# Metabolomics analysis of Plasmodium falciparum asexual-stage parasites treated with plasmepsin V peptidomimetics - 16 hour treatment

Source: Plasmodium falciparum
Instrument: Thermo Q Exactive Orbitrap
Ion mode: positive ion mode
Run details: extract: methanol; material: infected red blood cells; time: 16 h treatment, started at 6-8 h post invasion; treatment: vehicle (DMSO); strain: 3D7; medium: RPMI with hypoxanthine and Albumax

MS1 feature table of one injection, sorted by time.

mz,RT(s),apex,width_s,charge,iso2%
340.225,741,9.6e4,83,-,-
256.081,741,5.4e4,15,-,-
143.081,742,2.6e5,14,-,-
116.104,742,1.6e5,15,-,-
305.991,742,5.0e4,11,-,-
226.180,742,4.7e4,7,-,-
100.112,743,1.2e5,55,-,-
413.790,743,9.5e4,11,-,-
238.092,744,1.2e5,14,-,-
212.033,744,7.3e4,24,-,-
260.074,744,6.6e4,10,-,-
332.257,744,4.6e4,11,-,-
245.186,745,1.2e5,61,-,-
342.265,746,6.8e4,20,-,-
446.845,746,6.4e4,10,-,-
548.865,746,4.8e4,7,-,-
268.893,747,1.1e5,22,-,-
158.092,747,8.1e4,12,-,-
238.070,747,5.7e4,8,-,-
383.216,747,7.0e4,26,-,-
296.052,747,6.0e4,17,-,-
327.008,747,5.6e4,7,-,-
212.087,748,2.6e5,11,-,-
202.921,748,1.2e5,20,-,-
212.130,748,9.5e4,8,-,-
201.087,748,8.6e4,9,-,-
212.067,748,8.0e4,47,-,-
193.143,748,5.1e4,12,-,-
333.030,748,5.0e4,10,-,-
217.068,748,4.8e4,22,-,-
218.113,749,1.7e5,15,-,-
256.059,749,9.8e4,13,-,-
251.164,749,7.0e4,11,-,-
682.517,749,4.8e4,32,-,-
402.882,750,5.8e4,8,-,-
349.766,751,7.9e4,18,-,-
357.282,751,7.3e4,8,-,-
239.127,751,6.2e4,7,-,-
227.152,751,3.9e4,7,-,-
247.078,751,3.8e4,13,-,-
166.975,752,4.7e4,19,-,-
289.103,753,6.2e4,8,-,-
235.080,754,1.0e5,41,-,-
374.857,754,5.0e4,5,-,-
257.096,754,4.9e4,12,-,-
288.101,755,1.5e5,12,-,-
332.257,755,4.6e4,10,-,-
162.136,755,3.9e4,8,-,-
239.106,756,6.6e4,4,-,-
234.145,756,6.2e4,12,-,-
212.015,756,4.2e4,24,-,-
277.082,756,4.2e4,11,-,-
100.112,757,8.6e4,9,-,-
599.401,759,8.7e4,9,-,-
262.140,759,5.3e4,7,-,-
191.031,760,1.6e5,18,-,-
236.112,760,9.9e4,16,-,-
472.376,760,8.5e4,5,-,-
154.079,760,7.3e4,9,-,-
236.072,760,6.7e4,15,-,-
146.129,760,5.8e4,11,-,-
147.115,760,5.2e4,14,-,-
259.092,761,5.9e4,10,-,-
191.102,762,1.6e5,13,-,-
386.144,762,1.2e5,15,-,-
474.103,762,9.7e4,9,-,-
357.282,762,7.0e4,41,-,-
353.990,762,5.2e4,19,-,-
322.107,762,5.1e4,8,-,-
130.050,762,4.8e4,22,-,-
212.176,762,4.7e4,8,-,-
163.109,762,4.1e4,14,-,-
197.040,762,3.9e4,14,-,-
160.156,762,3.7e4,11,-,-
135.065,763,3.3e5,11,-,-
332.009,763,1.2e5,17,-,-
367.135,763,9.8e4,49,-,-
813.681,763,8.2e4,15,-,-
415.991,763,6.3e4,17,-,-
334.149,763,5.5e4,9,-,-
462.850,763,5.4e4,7,-,-
327.126,764,9.5e4,9,-,-
248.112,764,8.6e4,14,-,-
394.009,764,7.5e4,16,-,-
195.065,764,5.9e4,7,-,-
364.117,764,4.8e4,14,-,-
104.070,765,1.7e5,139,-,-
212.062,765,1.3e5,8,-,-
356.131,765,1.2e5,12,-,-
252.144,765,1.2e5,179,-,-
340.191,765,7.6e4,6,-,-
182.054,765,6.8e4,5,-,-
146.138,765,6.7e4,8,-,-
162.090,765,6.4e4,8,-,-
130.966,765,6.3e4,7,-,-
201.016,765,6.2e4,11,-,-
355.120,765,5.4e4,5,-,-
363.155,766,2.1e5,12,-,-
123.044,766,1.3e5,16,-,-
100.112,766,1.0e5,39,-,-
166.058,766,8.4e4,12,-,-
212.122,766,7.2e4,10,-,-
219.097,766,6.6e4,11,-,-
175.119,766,6.1e4,29,-,-
412.796,766,4.5e4,10,-,-
288.019,766,4.3e4,12,-,-
248.027,767,3.2e5,20,-,-
393.168,767,1.4e5,13,-,-
225.034,767,1.2e5,31,-,-
247.016,767,6.9e4,7,-,-
242.019,767,4.9e4,7,-,-
145.105,767,4.3e4,14,-,-
172.116,767,3.6e4,10,-,-
115.039,767,3.5e4,9,-,-
214.100,768,1.9e5,96,-,-
429.100,768,1.4e5,14,-,-
362.144,768,7.1e4,11,-,-
632.155,768,5.8e4,6,-,-
451.082,768,4.7e4,13,-,-
147.044,769,1.1e5,14,-,-
384.126,769,8.5e4,7,-,-
407.116,769,7.8e4,5,-,-
428.089,769,7.5e4,8,-,-
182.098,769,6.4e4,17,-,-
285.241,769,6.0e4,7,-,-
284.222,769,5.6e4,10,-,-
163.075,769,5.6e4,7,-,-
282.002,769,5.5e4,13,-,-
160.181,769,4.8e4,19,-,-
406.108,769,4.6e4,10,-,-
222.998,769,4.6e4,12,-,-
797.246,769,4.2e4,12,-,-
437.132,770,9.4e4,15,-,-
400.243,770,7.5e4,27,-,-
151.096,770,6.0e4,7,-,-
152.118,771,6.0e4,8,-,-
212.112,772,1.0e5,7,-,-
300.204,772,9.4e4,18,-,-
221.040,772,7.3e4,16,-,-
340.203,772,5.8e4,26,-,-
264.000,772,4.3e4,7,-,-
222.035,772,4.3e4,14,-,-
151.032,772,4.2e4,21,-,-
169.086,772,3.7e4,15,-,-
173.081,773,5.9e4,38,-,-
596.216,774,4.9e4,9,-,-
260.020,774,4.7e4,15,-,-
274.910,774,4.5e4,9,-,-
462.849,774,4.3e4,8,-,-
269.194,774,4.1e4,6,-,-
330.999,774,4.0e4,32,-,-
289.048,774,3.7e4,26,-,-
167.107,774,3.5e4,11,-,-
250.118,775,1.0e5,118,-,-
256.979,775,8.2e4,14,-,-
221.113,775,6.9e4,13,-,-
226.180,775,5.0e4,18,-,-
388.114,775,4.2e4,10,-,-
212.061,776,1.3e5,6,-,-
340.338,776,8.9e4,10,-,-
340.191,776,8.3e4,6,-,-
386.132,776,7.8e4,8,-,-
230.042,776,7.0e4,11,-,-
227.138,776,5.8e4,6,-,-
156.102,776,4.8e4,8,-,-
231.185,776,4.0e4,4,-,-
146.081,776,3.7e4,26,-,-
213.016,777,1.1e5,13,-,-
234.997,777,8.7e4,12,-,-
250.188,777,5.8e4,21,-,-
278.961,777,3.4e4,9,-,-
260.149,778,1.3e5,18,-,-
178.107,778,3.7e4,16,-,-
233.063,779,5.7e4,19,-,-
228.108,779,3.9e4,13,-,-
213.177,779,3.8e4,7,-,-
190.107,780,7.4e4,19,-,-
201.037,780,5.4e4,18,-,-
99.044,780,1.5e5,14,-,-
196.081,780,1.2e5,17,-,-
181.070,780,8.5e4,13,-,-
223.019,780,5.9e4,11,-,-
177.087,780,5.1e4,8,-,-
332.257,780,3.7e4,7,-,-
175.107,782,1.8e5,16,-,-
453.277,782,7.2e4,64,-,-
212.174,782,4.4e4,20,-,-
106.086,782,4.2e4,5,-,-
238.092,782,7.8e4,13,-,-
178.071,783,1.1e5,17,-,-
246.108,783,5.7e4,12,-,-
340.293,783,5.7e4,9,-,-
113.023,783,4.4e4,6,-,-
344.147,783,4.4e4,10,-,-
272.233,783,4.0e4,6,-,-
312.217,783,4.0e4,5,-,-
228.097,783,3.6e4,17,-,-
290.134,784,1.4e5,14,-,-
199.169,784,4.6e4,9,-,-
336.066,785,1.3e5,16,-,-
330.058,785,1.1e5,15,-,-
617.220,785,7.8e4,14,-,-
246.133,785,5.6e4,8,-,-
227.199,785,5.5e4,16,-,-
210.017,785,4.4e4,5,-,-
204.087,786,1.3e5,17,-,-
309.129,786,7.9e4,14,-,-
176.092,786,3.7e4,14,-,-
304.248,786,3.5e4,44,-,-
224.113,787,3.1e5,15,-,-
188.035,787,1.4e5,16,-,-
429.207,787,1.0e5,14,-,-
162.929,787,9.5e4,30,-,-
189.037,787,7.4e4,8,-,-
186.076,787,4.7e4,22,-,-
312.116,787,4.6e4,10,-,-
229.093,787,4.0e4,10,-,-
340.092,787,3.7e4,10,-,-
245.059,787,3.7e4,21,-,-
462.349,789,6.5e4,28,-,-
340.302,790,8.9e4,40,-,-
172.097,790,7.3e4,14,-,-
138.055,790,4.4e4,11,-,-
276.196,791,8.9e4,24,-,-
267.048,791,3.4e4,13,-,-
222.097,792,1.8e5,17,-,-
204.009,792,1.1e5,17,-,-
212.134,792,7.4e4,7,-,-
184.920,792,6.2e4,20,-,-
250.891,792,4.3e4,8,-,-
139.018,792,4.2e4,58,-,-
150.026,793,7.4e4,28,-,-
226.180,793,6.5e4,6,-,-
234.096,793,5.4e4,15,-,-
348.773,793,5.0e4,6,-,-
156.077,794,1.1e5,36,-,-
354.096,794,5.6e4,14,-,-
144.927,795,1.8e5,25,-,-
97.991,795,6.2e4,45,-,-
285.241,795,5.6e4,10,-,-
218.895,795,4.2e4,8,-,-
167.034,796,2.2e5,48,-,-
232.128,796,4.0e4,17,-,-
682.516,796,3.5e4,22,-,-
280.092,797,6.4e4,11,-,-
392.287,797,5.8e4,7,-,-
178.903,797,4.5e4,17,-,-
277.730,797,4.3e4,6,-,-
414.140,798,1.1e5,24,-,-
246.108,798,4.8e4,13,-,-
145.097,798,4.2e4,20,-,-
129.102,798,3.7e4,6,-,-
488.176,798,3.7e4,12,-,-
226.128,799,6.5e4,8,-,-
412.795,799,4.6e4,6,-,-
183.065,800,4.7e4,11,-,-
262.085,801,1.6e5,19,-,-
127.039,801,1.0e5,19,-,-
383.115,801,9.7e4,14,-,-
300.165,801,8.7e4,13,-,-
296.065,801,5.9e4,6,-,-
335.064,801,5.8e4,14,-,-
185.044,801,4.4e4,10,-,-
145.049,802,2.5e5,19,-,-
100.112,802,9.7e4,14,-,-
414.016,802,9.2e4,11,-,-
217.070,802,7.3e4,16,-,-
426.009,802,4.8e4,9,-,-
637.134,802,3.6e4,10,-,-
249.205,802,3.6e4,17,-,-
447.991,802,3.5e4,4,-,-
255.107,803,2.7e5,14,-,-
392.033,803,2.3e5,15,1,-
717.113,803,1.1e5,10,-,-
413.790,803,9.6e4,7,-,-
247.128,803,7.1e4,10,-,-
426.047,804,1.6e5,15,-,-
212.061,804,1.1e5,6,-,-
739.094,804,6.9e4,7,-,-
247.078,804,6.0e4,13,-,-
329.005,804,4.7e4,29,-,-
581.138,804,4.2e4,9,-,-
343.233,804,3.6e4,8,-,-
408.008,805,1.8e5,14,-,-
342.073,805,1.6e5,14,-,-
209.069,805,7.6e4,19,-,-
456.352,805,7.4e4,4,-,-
273.137,805,7.1e4,7,-,-
212.068,805,6.2e4,11,-,-
733.086,805,6.0e4,9,-,-
385.130,806,1.9e5,11,-,-
695.132,806,1.2e5,11,1,-
371.055,806,1.2e5,12,-,-
239.139,806,9.2e4,23,-,-
302.898,806,5.5e4,6,-,-
136.056,806,5.3e4,18,-,-
158.154,806,5.0e4,17,-,-
198.123,807,3.2e5,16,-,-
358.046,807,2.9e5,12,1,-
472.376,807,9.4e4,4,-,-
552.130,807,7.5e4,11,-,-
429.989,807,7.2e4,13,-,-
263.052,807,6.9e4,7,-,-
393.311,807,6.1e4,10,-,-
427.044,807,5.8e4,12,-,-
1055.140,807,5.2e4,6,-,-
423.981,807,4.5e4,13,-,-
98.984,807,4.3e4,14,-,-
1049.130,807,4.2e4,10,-,-
227.152,807,4.0e4,5,-,-
242.123,808,8.0e4,8,-,-
257.152,809,7.8e4,61,-,-
97.029,810,1.3e5,20,-,-
1011.176,810,1.2e5,11,1,-
212.055,810,1.1e5,11,-,-
212.122,810,1.1e5,21,-,-
1033.158,810,1.1e5,7,-,-
212.128,810,1.1e5,10,-,-
160.901,810,8.7e4,17,-,-
177.091,810,7.1e4,6,-,-
340.327,810,6.6e4,8,-,-
332.257,810,5.4e4,10,-,-
351.158,810,4.9e4,17,-,-
708.077,811,9.2e4,12,-,-
210.149,811,3.4e4,28,-,-
416.155,812,1.7e5,13,-,-
243.024,812,1.4e5,10,-,-
183.056,812,1.3e5,5,-,-
167.053,812,5.5e4,5,-,-
724.052,813,1.4e5,11,-,-
235.117,813,1.0e5,68,-,-
340.302,813,9.2e4,6,-,-
227.050,813,8.9e4,13,-,-
705.074,813,7.5e4,6,-,-
683.089,813,6.8e4,7,-,-
187.108,813,5.8e4,8,-,-
332.582,813,4.0e4,6,-,-
524.057,814,2.0e5,13,-,-
687.099,814,1.4e5,12,-,-
100.112,814,1.1e5,21,-,-
367.135,814,1.0e5,9,-,-
268.104,814,9.1e4,78,-,-
251.164,814,7.1e4,10,-,-
97.025,814,3.4e4,10,-,-
212.074,815,1.7e5,91,-,-
104.070,815,1.7e5,48,-,-
123.055,815,1.6e5,15,-,-
244.092,815,1.2e5,21,-,-
675.105,815,1.1e5,7,-,-
228.098,815,6.5e4,17,-,-
214.128,815,1.4e5,16,-,-
423.112,815,9.2e4,9,-,-
252.074,815,7.6e4,7,-,-
285.241,815,6.3e4,16,-,-
428.035,816,1.5e5,13,-,-
215.094,816,1.0e5,22,-,-
890.157,816,5.3e4,8,-,-
183.025,816,4.4e4,11,-,-
229.181,817,9.8e4,50,-,-
349.766,817,9.1e4,20,-,-
906.131,817,8.7e4,6,-,-
91.039,817,7.3e4,8,-,-
209.165,818,9.9e4,9,-,-
219.047,818,9.4e4,18,-,-
740.026,818,9.2e4,6,-,-
544.074,818,5.7e4,4,-,-
340.225,819,1.1e5,28,-,-
205.048,819,1.0e5,9,-,-
452.359,819,8.3e4,27,-,-
349.117,820,2.0e5,46,-,-
99.044,820,2.0e5,9,-,-
300.204,820,1.1e5,8,-,-
816.701,820,1.0e5,25,-,-
813.681,820,9.4e4,11,-,-
212.068,820,9.4e4,21,-,-
205.088,820,8.5e4,7,-,-
167.080,820,7.1e4,8,-,-
403.115,820,3.7e4,14,-,-
243.118,821,1.6e5,14,-,-
268.190,821,1.5e5,75,-,-
382.127,821,1.3e5,28,-,-
85.028,821,1.2e5,16,-,-
351.250,821,1.1e5,8,-,-
212.134,821,1.0e5,16,-,-
279.000,821,9.6e4,8,-,-
251.164,821,9.2e4,12,-,-
302.565,821,8.9e4,8,-,-
88.076,821,8.5e4,12,-,-
439.087,821,8.1e4,10,-,-
112.087,821,7.4e4,9,-,-
230.042,821,4.0e4,10,-,-
348.049,821,3.9e4,5,-,-
257.003,821,3.8e4,8,-,-
296.065,822,7.2e4,12,-,-
148.039,822,6.3e4,9,-,-
103.039,822,4.5e4,19,-,-
177.054,822,3.4e4,12,-,-
309.129,823,9.3e4,11,-,-
272.977,823,8.2e4,10,-,-
183.073,824,1.9e5,12,-,-
